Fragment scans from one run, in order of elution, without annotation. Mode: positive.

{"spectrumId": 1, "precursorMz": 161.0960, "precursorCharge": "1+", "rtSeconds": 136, "mzs": [55.9351, 91.0546, 93.0704, 105.0702, 106.0736, 113.9640, 119.0492, 119.0857, 119.9573, 131.0856, 133.0648, 133.1012, 134.1044, 143.0858, 146.0728, 161.0961], "intensities": [2, 11, 4, 46, 2, 2, 2, 9, 2, 6, 6, 100, 5, 4, 3, 42]}

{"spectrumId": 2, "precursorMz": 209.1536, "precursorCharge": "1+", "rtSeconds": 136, "mzs": [69.0705, 83.0497, 93.0703, 95.0859, 107.0859, 109.0651, 109.1015, 121.1014, 125.0962, 133.1012, 135.1169, 149.1325, 151.1118, 153.0912, 163.1482, 191.1432, 203.9382, 209.1531], "intensities": [17, 24, 18, 22, 48, 22, 26, 42, 18, 20, 100, 37, 45, 25, 22, 38, 18, 28]}

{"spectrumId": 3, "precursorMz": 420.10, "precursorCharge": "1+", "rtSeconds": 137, "mzs": [61.0291, 73.0290, 114.0914, 287.0549, 288.0582, 289.0607], "intensities": [2, 19, 3, 100, 39, 5]}

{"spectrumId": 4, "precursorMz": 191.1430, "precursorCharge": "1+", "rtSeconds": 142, "mzs": [61.0113, 69.0340, 81.0703, 95.0859, 107.0493, 107.0857, 109.1013, 121.1012, 131.0855, 133.1011, 135.0807, 137.0961, 145.1010, 147.1164, 149.1324, 150.9506, 173.1324, 191.1428], "intensities": [15, 29, 17, 11, 11, 43, 13, 27, 24, 100, 11, 14, 15, 13, 22, 12, 52, 69]}

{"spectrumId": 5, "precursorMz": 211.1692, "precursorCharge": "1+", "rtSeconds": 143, "mzs": [69.0705, 81.0704, 83.0496, 83.0860, 95.0859, 107.0858, 109.0650, 109.1014, 119.0857, 121.1013, 123.0805, 123.1169, 133.1012, 135.1168, 137.0960, 151.1480, 175.1480, 193.1586], "intensities": [18, 18, 13, 11, 34, 18, 13, 100, 19, 11, 14, 11, 19, 68, 20, 16, 18, 13]}

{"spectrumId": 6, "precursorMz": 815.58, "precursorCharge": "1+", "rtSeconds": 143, "mzs": [65.8816, 815.5804], "intensities": [1, 100]}

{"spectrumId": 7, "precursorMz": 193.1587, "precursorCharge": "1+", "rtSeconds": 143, "mzs": [55.0550, 69.0705, 81.0704, 83.0497, 95.0859, 107.0858, 109.0651, 109.1015, 119.0858, 121.1014, 123.0806, 133.1013, 135.1169, 137.0961, 149.1324, 151.1118, 175.1481, 193.1587], "intensities": [17, 18, 24, 36, 49, 35, 22, 87, 44, 33, 40, 42, 84, 44, 22, 16, 53, 100]}

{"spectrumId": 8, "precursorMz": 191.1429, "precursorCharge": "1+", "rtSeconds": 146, "mzs": [61.0113, 69.0340, 71.0497, 83.0496, 93.0702, 105.0700, 107.0857, 119.0856, 121.1012, 131.0855, 133.1012, 135.0804, 145.1012, 147.1167, 149.1325, 158.1090, 173.1323, 191.1429], "intensities": [7, 13, 8, 8, 7, 9, 22, 13, 19, 19, 22, 16, 10, 17, 11, 8, 37, 100]}

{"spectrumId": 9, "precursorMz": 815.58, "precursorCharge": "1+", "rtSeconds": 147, "mzs": [60.9983, 168.8976, 375.0513, 466.3260, 815.5795], "intensities": [1, 1, 1, 1, 100]}

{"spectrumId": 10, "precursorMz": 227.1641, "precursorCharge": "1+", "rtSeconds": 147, "mzs": [69.0703, 81.0702, 93.0700, 95.0859, 107.0857, 109.1012, 119.0856, 121.1012, 125.0961, 133.1009, 135.1166, 137.0958, 139.1114, 142.9501, 151.1116, 167.0027, 173.1321, 191.1428], "intensities": [14, 17, 16, 19, 25, 20, 12, 100, 10, 10, 11, 12, 11, 15, 19, 17, 23, 16]}

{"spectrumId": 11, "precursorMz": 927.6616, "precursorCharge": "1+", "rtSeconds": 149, "mzs": [927.6608], "intensities": [100]}

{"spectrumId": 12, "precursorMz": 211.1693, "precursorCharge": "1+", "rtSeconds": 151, "mzs": [69.0705, 71.0497, 81.0704, 93.0703, 95.0859, 97.0652, 107.0858, 109.1015, 115.0756, 119.0858, 121.1013, 123.1169, 133.1011, 135.1168, 153.1272, 155.1064, 175.1481, 211.1691], "intensities": [23, 43, 23, 22, 39, 17, 24, 32, 17, 23, 21, 76, 27, 100, 28, 16, 50, 43]}

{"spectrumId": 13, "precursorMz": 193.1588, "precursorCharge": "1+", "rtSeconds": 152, "mzs": [69.0705, 81.0703, 93.0703, 95.0859, 97.0650, 105.0702, 107.0859, 109.0651, 109.1014, 119.0857, 121.1014, 123.0805, 133.1012, 135.1168, 137.0961, 147.1169, 175.1481, 193.1587], "intensities": [24, 16, 17, 28, 13, 15, 25, 26, 30, 42, 15, 25, 65, 51, 20, 16, 100, 60]}

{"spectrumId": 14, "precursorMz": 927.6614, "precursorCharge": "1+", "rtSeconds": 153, "mzs": [64.4473, 64.4510, 927.6605], "intensities": [1, 2, 100]}

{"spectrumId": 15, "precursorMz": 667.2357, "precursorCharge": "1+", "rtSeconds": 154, "mzs": [63.8903, 76.9453, 100.1372, 114.0916, 159.0415, 169.0468, 299.0558, 305.0620, 369.1322, 384.1535, 385.1615, 618.7078, 667.2339], "intensities": [3, 3, 3, 14, 57, 5, 5, 5, 4, 4, 13, 4, 100]}

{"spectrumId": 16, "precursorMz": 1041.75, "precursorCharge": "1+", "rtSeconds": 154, "mzs": [1040.7454, 1041.7477], "intensities": [85, 100]}

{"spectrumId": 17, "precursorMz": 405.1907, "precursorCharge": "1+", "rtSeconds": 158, "mzs": [105.0698, 107.0493, 114.0915, 131.0490, 133.0646, 137.0595, 151.0751, 161.0593, 163.0750, 167.0700, 168.0739, 175.0750, 181.0853, 193.0856, 219.1003], "intensities": [3, 8, 6, 9, 7, 2, 3, 13, 16, 100, 5, 2, 4, 16, 4]}

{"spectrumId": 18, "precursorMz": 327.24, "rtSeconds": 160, "mzs": [69.0703, 96.0811, 114.0914, 115.0948, 131.0493, 133.0647, 135.0802, 137.0595, 151.0750, 163.0750, 209.1646, 228.1588], "intensities": [4, 5, 100, 5, 10, 17, 5, 35, 4, 27, 5, 5]}

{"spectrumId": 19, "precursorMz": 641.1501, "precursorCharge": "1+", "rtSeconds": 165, "mzs": [81.0339, 145.0282, 177.0543, 178.0577, 189.0519, 303.0499], "intensities": [3, 28, 100, 7, 2, 10]}

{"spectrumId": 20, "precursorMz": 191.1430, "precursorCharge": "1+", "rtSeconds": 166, "mzs": [69.0340, 69.0704, 83.0496, 105.9630, 107.0857, 119.0856, 121.0648, 121.1013, 131.0853, 133.1010, 135.0803, 145.1010, 147.1166, 149.0958, 149.1323, 158.1089, 173.1322, 191.1427], "intensities": [10, 5, 10, 3, 16, 3, 3, 9, 8, 8, 10, 5, 6, 4, 5, 4, 12, 100]}

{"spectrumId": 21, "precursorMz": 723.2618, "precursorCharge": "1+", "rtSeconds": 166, "mzs": [65.8846, 65.8877, 111.0416, 159.0414, 160.0447, 172.0492, 216.0394, 361.0883, 369.1306, 385.1599, 450.9471, 468.2092, 552.0873, 723.2620], "intensities": [6, 5, 6, 85, 6, 4, 16, 14, 15, 20, 4, 3, 4, 100]}

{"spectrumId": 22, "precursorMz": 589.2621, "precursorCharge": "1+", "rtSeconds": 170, "mzs": [65.8818, 65.8850, 90.0565, 96.0807, 104.9634, 114.0916, 148.0193, 228.1592, 318.8561, 322.2467, 330.6985, 379.0987, 380.1046, 490.0785, 589.2609], "intensities": [3, 7, 3, 3, 3, 22, 3, 4, 3, 4, 3, 100, 6, 4, 50]}

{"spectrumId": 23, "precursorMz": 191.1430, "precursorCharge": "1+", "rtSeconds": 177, "mzs": [71.0496, 85.0651, 95.0495, 95.0858, 105.0700, 107.0857, 109.1013, 121.0649, 121.1012, 123.0804, 131.0854, 133.1010, 135.0803, 145.1010, 147.1166, 149.1322, 173.1322, 191.1427], "intensities": [26, 13, 11, 11, 19, 54, 57, 12, 48, 17, 31, 31, 34, 12, 24, 17, 47, 100]}

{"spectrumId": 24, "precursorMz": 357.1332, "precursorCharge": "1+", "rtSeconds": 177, "mzs": [65.8874, 131.0490, 135.0439, 136.0474, 137.0593, 163.0753, 175.0396, 289.0854], "intensities": [2, 19, 100, 2, 13, 7, 3, 5]}

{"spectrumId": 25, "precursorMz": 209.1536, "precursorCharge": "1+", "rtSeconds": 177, "mzs": [95.0858, 107.0857, 109.0650, 109.1014, 121.1013, 123.0806, 133.1013, 135.0803, 149.1323, 151.1116, 168.9163, 173.1321, 185.9277, 185.9654, 186.9269, 191.1428, 203.9381, 209.1536], "intensities": [10, 16, 100, 15, 12, 14, 10, 25, 15, 45, 9, 13, 13, 7, 18, 44, 30, 16]}

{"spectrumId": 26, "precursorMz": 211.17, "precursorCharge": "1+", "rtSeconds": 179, "mzs": [69.0704, 81.0703, 83.0495, 95.0858, 107.0857, 109.0650, 109.1013, 119.0855, 121.1011, 123.0805, 123.1168, 133.1011, 135.1167, 137.0960, 151.1116, 151.1480, 175.1481, 193.1588], "intensities": [20, 16, 16, 31, 19, 17, 100, 22, 14, 14, 12, 21, 65, 18, 11, 15, 17, 13]}

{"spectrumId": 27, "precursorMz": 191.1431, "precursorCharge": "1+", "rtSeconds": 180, "mzs": [69.0340, 69.0705, 83.0496, 93.0702, 105.9633, 107.0857, 109.1013, 121.1012, 131.0856, 133.1012, 135.0804, 145.1012, 147.1166, 149.0957, 149.1324, 158.1090, 173.1322, 191.1428], "intensities": [13, 8, 11, 6, 6, 23, 12, 15, 15, 13, 25, 7, 10, 6, 6, 6, 23, 100]}

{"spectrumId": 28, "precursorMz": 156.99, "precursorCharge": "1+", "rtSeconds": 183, "mzs": [53.9398, 61.0113, 74.9380, 78.9975, 92.9484, 97.0079, 106.9922, 110.0714, 115.9642, 116.0052, 125.0025, 126.9554, 133.9499, 133.9745], "intensities": [4, 3, 11, 17, 3, 30, 94, 2, 40, 3, 100, 6, 3, 7]}

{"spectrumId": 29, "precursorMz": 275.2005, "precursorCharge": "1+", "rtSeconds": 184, "mzs": [69.0705, 79.0216, 81.0704, 91.0545, 93.0703, 95.0858, 105.0701, 107.0856, 109.1014, 119.0856, 121.1013, 131.0855, 133.1011, 145.1013, 147.1168, 159.1169, 161.1326, 275.1999], "intensities": [10, 10, 25, 22, 24, 23, 62, 21, 16, 56, 17, 10, 72, 18, 63, 31, 32, 100]}

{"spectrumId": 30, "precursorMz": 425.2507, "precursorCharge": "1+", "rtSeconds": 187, "mzs": [65.8824, 65.8854, 79.0214, 107.0855, 121.1013, 203.1814, 300.3406, 300.3731, 332.1685, 385.8180, 425.2513], "intensities": [19, 11, 9, 8, 7, 6, 7, 7, 8, 7, 100]}

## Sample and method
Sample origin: Euphorbiaceae
Instrument: Q-Exactive Plus
Preparation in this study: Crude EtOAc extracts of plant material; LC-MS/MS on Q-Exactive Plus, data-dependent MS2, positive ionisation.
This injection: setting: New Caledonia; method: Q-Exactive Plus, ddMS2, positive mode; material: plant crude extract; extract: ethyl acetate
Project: New Caledonian Euphorbiaceae part2
Accession: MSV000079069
